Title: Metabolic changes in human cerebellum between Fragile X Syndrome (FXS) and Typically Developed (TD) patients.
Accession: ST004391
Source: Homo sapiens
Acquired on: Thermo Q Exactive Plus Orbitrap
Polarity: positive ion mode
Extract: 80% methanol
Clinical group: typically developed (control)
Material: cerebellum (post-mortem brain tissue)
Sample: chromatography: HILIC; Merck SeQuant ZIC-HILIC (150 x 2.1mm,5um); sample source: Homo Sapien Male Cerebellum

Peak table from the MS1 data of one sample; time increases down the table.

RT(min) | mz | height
6.00 | 155.107 | 2.4e4
6.00 | 159.157 | 1.6e4
6.02 | 119.016 | 8.4e4
6.02 | 170.970 | 4.0e4
6.02 | 122.086 | 3.2e4
6.02 | 126.055 | 3.1e4
6.02 | 193.122 | 2.9e4
6.02 | 178.086 | 2.4e4
6.02 | 190.050 | 2.3e4
6.02 | 121.040 | 2.1e4
6.02 | 104.073 | 1.7e4
6.05 | 128.954 | 1.0e5
6.05 | 258.169 | 2.1e4
6.07 | 186.076 | 1.6e5
6.07 | 267.155 | 1.6e5
6.07 | 244.079 | 1.2e5
6.07 | 266.075 | 8.5e4
6.07 | 307.165 | 5.7e4
6.07 | 144.066 | 5.1e4
6.07 | 282.049 | 4.8e4
6.07 | 93.041 | 3.5e4
6.07 | 184.889 | 2.8e4
6.07 | 183.102 | 1.9e4
6.10 | 162.112 | 9.5e4
6.10 | 257.113 | 4.6e4
6.10 | 174.112 | 3.1e4
6.10 | 252.144 | 2.3e4
6.10 | 84.064 | 2.1e4
6.10 | 173.092 | 2.0e4
6.10 | 181.122 | 1.8e4
6.12 | 123.040 | 1.6e5
6.12 | 111.020 | 1.3e5
6.12 | 275.124 | 8.7e4
6.12 | 157.984 | 3.8e4
6.12 | 173.128 | 2.9e4
6.12 | 219.185 | 2.1e4
6.12 | 230.911 | 2.0e4
6.12 | 97.040 | 1.9e4
6.12 | 140.996 | 1.9e4
6.15 | 160.060 | 9.2e4
